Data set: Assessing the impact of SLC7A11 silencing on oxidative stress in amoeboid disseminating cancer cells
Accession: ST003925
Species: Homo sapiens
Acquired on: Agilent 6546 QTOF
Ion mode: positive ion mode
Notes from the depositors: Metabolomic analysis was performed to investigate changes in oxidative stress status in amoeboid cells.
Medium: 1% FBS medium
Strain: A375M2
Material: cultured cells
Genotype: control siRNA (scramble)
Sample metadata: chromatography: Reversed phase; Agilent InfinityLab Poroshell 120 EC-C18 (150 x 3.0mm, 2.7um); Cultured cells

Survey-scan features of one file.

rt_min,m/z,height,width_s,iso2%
19.63,556.273,2.0e4,6,-
19.63,1035.376,1.6e4,5,-
19.63,353.314,8.1e3,5,-
19.63,595.241,7.6e3,6,-
19.63,273.090,6.7e3,4,-
19.63,571.379,6.5e3,16,-
19.63,383.180,6.3e3,16,-
19.63,558.440,6.0e3,31,-
19.63,689.433,5.8e3,4,-
19.64,575.332,1.4e4,5,-
19.64,471.290,1.1e4,9,-
19.64,105.069,1.1e4,11,-
19.64,336.216,9.4e3,9,-
19.64,165.054,8.5e3,7,-
19.64,559.450,7.9e3,8,-
19.64,273.165,7.5e3,37,-
19.64,179.069,5.6e3,5,-
19.66,435.196,2.7e4,6,-
19.66,179.106,2.1e4,8,-
19.66,175.111,1.3e4,8,-
19.66,692.358,1.0e4,5,-
19.66,133.100,9.3e3,7,-
19.66,537.904,8.0e3,5,-
19.66,381.332,7.6e3,31,-
19.66,651.273,7.3e3,8,-
19.66,259.167,5.4e3,6,-
19.68,209.152,2.3e4,9,-
19.68,367.165,1.9e4,12,-
19.68,585.258,1.2e4,4,-
19.68,322.236,1.2e4,17,-
19.68,575.214,1.1e4,5,-
19.68,845.516,7.4e3,5,-
19.68,927.385,7.1e3,7,-
19.68,416.210,6.4e3,4,-
19.68,327.172,6.3e3,7,-
19.68,547.249,6.3e3,4,-
19.68,477.274,6.1e3,8,-
19.68,354.981,6.1e3,4,-
19.68,459.236,5.4e3,6,-
19.69,773.357,6.9e3,4,-
19.69,1100.760,5.6e3,18,-
19.69,498.254,5.6e3,4,-
19.71,841.349,1.0e4,8,-
19.71,571.219,9.2e3,5,-
19.71,476.272,8.6e3,7,-
19.71,460.411,8.2e3,8,-
19.71,969.663,7.4e3,24,-
19.71,613.336,6.5e3,32,-
19.73,384.216,1.2e4,7,-
19.73,345.183,1.1e4,13,-
19.73,454.290,1.1e4,8,-
19.73,801.492,8.3e3,5,-
19.73,879.513,8.1e3,4,-
19.73,807.569,7.8e3,25,-
19.73,534.420,6.7e3,8,-
19.73,548.331,6.2e3,8,-
19.74,499.221,1.2e4,7,-
19.74,147.079,6.7e3,4,-
19.74,570.313,6.6e3,14,-
19.74,476.299,5.5e3,26,-
19.74,119.085,5.5e3,4,-
19.76,585.376,5.7e3,24,-
19.78,757.466,1.6e4,5,-
19.78,679.330,8.6e3,5,-
19.78,517.388,6.2e3,25,-
19.78,1071.799,5.4e3,12,-
19.79,613.295,1.5e4,5,-
19.79,367.187,7.5e3,5,-
19.79,389.170,6.7e3,4,-
19.79,896.548,6.1e3,13,-
19.81,437.191,2.0e4,5,-
19.81,530.421,1.0e4,5,-
19.81,327.214,7.5e3,5,-
19.81,784.583,6.8e3,6,-
19.81,408.308,5.6e3,14,-
19.83,713.441,2.1e4,5,-
19.83,1084.854,8.2e3,12,-
19.83,458.284,7.9e3,4,-
19.84,565.295,1.7e4,6,-
19.84,526.273,1.2e4,5,-
19.84,680.300,9.1e3,5,-
19.84,487.185,8.5e3,5,-
19.84,262.142,6.8e3,4,-
19.84,689.326,5.6e3,5,-
19.86,1019.604,2.8e4,5,24
19.86,634.344,6.8e3,19,-
19.86,708.485,6.3e3,5,-
19.86,370.214,5.9e3,4,-
19.86,763.317,5.5e3,5,-
19.88,281.221,1.3e4,8,-
19.88,1107.451,1.1e4,4,-
19.88,303.202,9.4e3,6,-
19.89,669.415,2.9e4,6,-
19.89,519.411,2.1e4,5,-
19.89,237.111,1.3e4,5,-
19.89,664.455,8.0e3,7,-
19.91,567.401,6.8e3,36,-
19.93,507.233,1.7e4,5,-
19.94,598.238,2.1e4,6,-
19.94,399.249,1.4e4,5,-
